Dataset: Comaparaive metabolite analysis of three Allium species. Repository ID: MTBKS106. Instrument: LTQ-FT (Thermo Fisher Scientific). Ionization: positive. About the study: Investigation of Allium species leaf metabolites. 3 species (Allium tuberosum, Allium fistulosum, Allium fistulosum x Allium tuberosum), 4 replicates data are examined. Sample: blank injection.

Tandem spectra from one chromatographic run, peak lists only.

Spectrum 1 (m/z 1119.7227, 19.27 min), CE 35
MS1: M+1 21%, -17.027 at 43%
1081.2102 100
638.0770 45
683.2542 31
1105.0356 24
487.9156 21

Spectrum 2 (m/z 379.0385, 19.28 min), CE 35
311.0762 100
309.9968 34

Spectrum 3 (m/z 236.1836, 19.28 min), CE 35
166.1152 100
86.0800 51
87.0993 29
151.0776 8

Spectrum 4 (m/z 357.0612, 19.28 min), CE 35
339.0853 100
340.9990 15
325.0122 10

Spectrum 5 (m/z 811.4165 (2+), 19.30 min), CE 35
736.5547 100
680.0654 51
737.5002 18
1164.6090 16
666.0327 14
722.6718 14
787.8201 12
788.5523 12
680.9424 9
1165.6124 9
1065.4861 8
1221.5205 7
801.7094 6
793.0912 6

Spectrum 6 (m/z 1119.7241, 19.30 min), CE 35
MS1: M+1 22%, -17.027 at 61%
668.2307 100
707.4855 93
1087.5295 49

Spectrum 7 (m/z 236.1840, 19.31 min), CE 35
166.0777 100
86.1192 43
87.1080 26
151.1015 10

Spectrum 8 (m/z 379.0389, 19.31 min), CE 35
310.9620 100
309.9728 31

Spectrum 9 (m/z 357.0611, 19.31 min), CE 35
339.0787 100
340.9688 14
325.0952 11

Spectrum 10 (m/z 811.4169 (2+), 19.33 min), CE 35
736.5753 100
680.1089 44
788.1175 19
1164.4946 17
737.5491 17
1165.5413 10
722.3991 9
680.9843 8
723.0271 7
666.4744 7
801.7065 7
1221.5352 7
1065.4519 6
665.8137 6

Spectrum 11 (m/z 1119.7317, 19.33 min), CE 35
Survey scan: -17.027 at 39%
1106.0140 100
665.2228 68
1101.8878 58

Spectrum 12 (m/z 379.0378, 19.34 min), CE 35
310.9640 100
309.9545 35

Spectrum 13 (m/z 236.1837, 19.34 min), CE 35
166.0456 100
151.0754 9

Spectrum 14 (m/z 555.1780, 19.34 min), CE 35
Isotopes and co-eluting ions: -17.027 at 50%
372.0659 100
371.2169 61
548.7808 35
536.3633 33
543.1786 29
458.1022 24
511.5577 23
508.8458 19
356.1442 19
538.5724 19
537.3178 17
509.7847 17
527.3644 16
499.9097 15

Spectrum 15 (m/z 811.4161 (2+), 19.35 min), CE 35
736.5858 100
680.0881 43
737.4788 20
1164.5828 15
666.1225 13
1165.5220 12
681.0161 10
788.6159 10
787.8959 9
1065.4736 8
723.1082 7
1221.5486 7
722.3450 6
801.7994 6

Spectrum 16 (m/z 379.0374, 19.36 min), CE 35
310.9326 100
309.9727 36

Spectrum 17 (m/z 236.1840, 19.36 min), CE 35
166.0601 100
86.0981 50
87.1214 26
151.1559 9

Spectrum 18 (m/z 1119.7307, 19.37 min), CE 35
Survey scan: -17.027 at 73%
1085.9954 100
1075.8344 94

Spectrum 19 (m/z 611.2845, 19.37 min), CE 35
449.2048 100
398.2079 98
448.2612 49
397.2396 42
578.3331 28
450.2022 21
399.2081 17
437.2391 15
195.1031 13
366.2441 11
369.1803 9
436.2963 8
579.3782 7
196.0795 7

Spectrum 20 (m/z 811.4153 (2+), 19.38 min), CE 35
736.9994 100
736.3248 92
679.9011 43
680.5389 35
788.1351 33
1164.5103 25
666.0757 22
722.5848 20
1165.5406 17
793.1526 15
1065.4718 12
1221.5886 10
789.0201 10
801.8604 8

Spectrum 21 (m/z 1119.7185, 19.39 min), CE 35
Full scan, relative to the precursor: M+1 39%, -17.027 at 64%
552.3667 100

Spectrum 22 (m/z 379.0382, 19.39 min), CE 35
310.9606 100
309.9678 31

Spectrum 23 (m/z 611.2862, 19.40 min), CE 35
449.2411 100
398.3037 96
397.3261 45
448.2483 39
578.3043 29
450.2113 26
399.3348 17
579.3133 13
366.2662 13
437.2326 11
369.1544 11
195.0409 10
436.2543 9
236.1122 7

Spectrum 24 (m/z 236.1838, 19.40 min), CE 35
166.0762 100
86.0670 46
151.1079 9

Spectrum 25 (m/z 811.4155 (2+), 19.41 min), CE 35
736.5843 100
680.1122 52
737.4875 23
788.1337 21
1164.5604 18
1165.6079 10
722.6011 10
666.5478 8
681.0306 8
1065.4629 7
1221.5259 6
793.2209 6
665.7880 6
789.1191 5

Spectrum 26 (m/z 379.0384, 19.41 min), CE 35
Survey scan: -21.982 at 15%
310.9899 100
310.0106 31

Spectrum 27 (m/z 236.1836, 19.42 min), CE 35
166.0768 100
86.1078 43
87.1123 25
151.1056 8

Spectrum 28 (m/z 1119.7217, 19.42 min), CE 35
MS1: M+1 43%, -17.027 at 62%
1047.2812 100
1095.9689 77
995.1423 66
606.7549 59
885.3466 45
892.3556 38
974.3708 25
656.8829 23
986.0502 15

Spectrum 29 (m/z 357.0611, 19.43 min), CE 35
339.0976 100
341.0345 14
325.0322 11

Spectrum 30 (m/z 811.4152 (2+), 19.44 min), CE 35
736.5946 100
680.0358 52
737.5061 21
1164.5021 15
788.5784 14
666.0842 13
722.5674 12
1165.5388 11
787.8361 9
681.0387 8
1065.4709 7
801.6578 7
1221.5417 7
1066.5405 5

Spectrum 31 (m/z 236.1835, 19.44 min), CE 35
166.1251 100
86.0640 54
87.1095 30
151.1698 10

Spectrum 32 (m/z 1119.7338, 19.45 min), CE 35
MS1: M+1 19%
775.8612 100

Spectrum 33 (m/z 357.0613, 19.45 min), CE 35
339.0720 100
340.9823 16
325.0252 10

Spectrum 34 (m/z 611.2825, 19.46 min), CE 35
398.2964 100
449.2413 99
397.2908 49
448.2573 44
578.2263 33
450.3362 19
399.2783 17
437.1822 13
195.0647 12
366.2156 12
369.2212 11
579.3790 8
196.0749 8
236.1156 7

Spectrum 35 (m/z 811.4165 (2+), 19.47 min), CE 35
736.6108 100
680.0771 45
737.5761 15
1164.5266 14
788.5670 14
722.6360 14
1165.5415 12
680.9464 11
793.1887 9
666.4954 8
1065.4875 7
787.9008 7
665.7922 7
1221.4822 7

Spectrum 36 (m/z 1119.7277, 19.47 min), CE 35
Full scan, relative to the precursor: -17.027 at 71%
853.8745 100
975.3383 26
969.8932 18
987.8485 13

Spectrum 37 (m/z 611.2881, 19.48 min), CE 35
449.2296 100
398.2998 94
397.2723 39
448.2172 37
578.3625 27
450.2599 18
399.2885 14
366.2780 12
195.1071 12
437.2227 11
369.2343 9
436.3163 7
196.2014 7
579.3864 7

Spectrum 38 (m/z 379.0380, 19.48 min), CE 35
310.9554 100
309.9690 34

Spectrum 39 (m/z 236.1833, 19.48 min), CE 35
166.1137 100
86.1184 44
87.1035 24
151.1546 7
221.2174 5

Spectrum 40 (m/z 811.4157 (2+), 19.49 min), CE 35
737.0272 100
736.3152 82
680.0928 76
1164.5402 29
788.0831 26
666.0584 21
722.5892 20
1165.5531 16
681.1467 14
794.1129 12
793.1346 11
1221.6118 10
1065.4579 10
801.7090 10

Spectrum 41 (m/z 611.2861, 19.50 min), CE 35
449.2660 100
398.2598 97
397.2292 45
448.2603 45
578.2224 32
450.3357 22
399.2790 16
195.0514 14
366.1948 12
579.2905 11
369.2198 11
437.1215 10
196.1136 6
436.1485 6

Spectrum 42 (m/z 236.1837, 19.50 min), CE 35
166.0791 100
86.0679 43
87.1060 22
151.0662 7

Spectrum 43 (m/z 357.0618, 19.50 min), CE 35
339.1089 100
340.9505 14
325.0084 10

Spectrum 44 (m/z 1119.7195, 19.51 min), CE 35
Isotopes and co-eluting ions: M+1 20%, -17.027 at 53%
1094.5558 100

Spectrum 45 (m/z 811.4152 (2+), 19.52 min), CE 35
736.5504 100
680.6358 32
679.8216 29
737.5022 23
1164.5603 16
787.8448 13
666.0394 12
788.5744 11
1165.5239 10
722.3397 8
727.9051 8
1065.4666 7
723.1111 7
801.6359 7

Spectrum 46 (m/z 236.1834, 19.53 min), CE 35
166.0842 100
86.0968 39
151.0837 7
221.1681 4

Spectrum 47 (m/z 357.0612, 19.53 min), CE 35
339.0875 100
341.0508 15
325.0253 12

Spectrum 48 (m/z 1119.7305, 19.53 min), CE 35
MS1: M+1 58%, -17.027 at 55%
1097.6062 100
666.2709 95
1090.2268 68
776.2417 42
418.1569 37
984.5881 34

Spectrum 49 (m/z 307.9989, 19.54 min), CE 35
266.9177 100
265.9963 33
280.0853 31
244.1039 29
201.9658 9
284.6974 5
245.1470 4

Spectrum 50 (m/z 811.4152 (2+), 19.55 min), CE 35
736.3525 100
737.0358 83
680.0696 71
1164.5961 25
788.1141 24
1165.5585 16
722.6678 16
681.0062 15
665.9123 14
1065.5436 13
793.6098 11
1221.5847 11
666.5971 10
801.8104 9

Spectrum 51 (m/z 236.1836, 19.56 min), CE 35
166.0915 100
86.1062 47
87.1138 25
151.1615 8

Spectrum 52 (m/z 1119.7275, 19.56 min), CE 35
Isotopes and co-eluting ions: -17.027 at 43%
1073.5582 100
710.3652 30
1007.9520 27

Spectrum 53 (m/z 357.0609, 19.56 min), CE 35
339.0676 100
340.9780 14
325.0070 11

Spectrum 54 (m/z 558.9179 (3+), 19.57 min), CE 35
471.7739 100
462.4741 84
503.4605 20
547.1826 20
543.9205 15
465.8582 13
546.4871 10
509.4797 8
456.2293 7
706.9583 5
456.8811 5
497.8800 4
583.3398 4

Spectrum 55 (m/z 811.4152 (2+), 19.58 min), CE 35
736.5619 100
680.0776 50
737.5029 18
788.1554 17
1164.5129 15
722.6023 11
666.0749 10
681.0026 10
1165.5496 9
793.2121 8
1221.5542 7
1065.5074 6
794.1271 6
801.6589 5

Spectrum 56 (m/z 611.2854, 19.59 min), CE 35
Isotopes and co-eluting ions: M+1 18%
398.2648 100
449.2173 92
397.2661 42
448.1871 41
578.2651 30
450.1895 23
399.2595 15
195.0688 14
437.2641 12
366.2189 11
369.1860 9
579.2755 9
236.1516 9
365.2790 6

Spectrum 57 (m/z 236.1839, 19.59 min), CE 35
166.1504 100
86.0893 44
151.0817 9
221.1119 4

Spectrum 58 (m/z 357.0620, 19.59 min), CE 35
339.1097 100
340.9868 15
325.0626 11

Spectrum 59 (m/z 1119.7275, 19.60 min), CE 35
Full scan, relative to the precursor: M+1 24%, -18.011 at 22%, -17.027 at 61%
1016.1101 100
987.0569 46

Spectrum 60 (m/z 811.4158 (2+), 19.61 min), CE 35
736.5752 100
680.0807 51
1164.5941 16
737.4020 15
788.5289 13
1165.6372 10
723.0258 10
793.1384 10
680.9925 9
787.8294 8
665.8384 8
1065.4703 7
1221.6091 7
666.5256 7
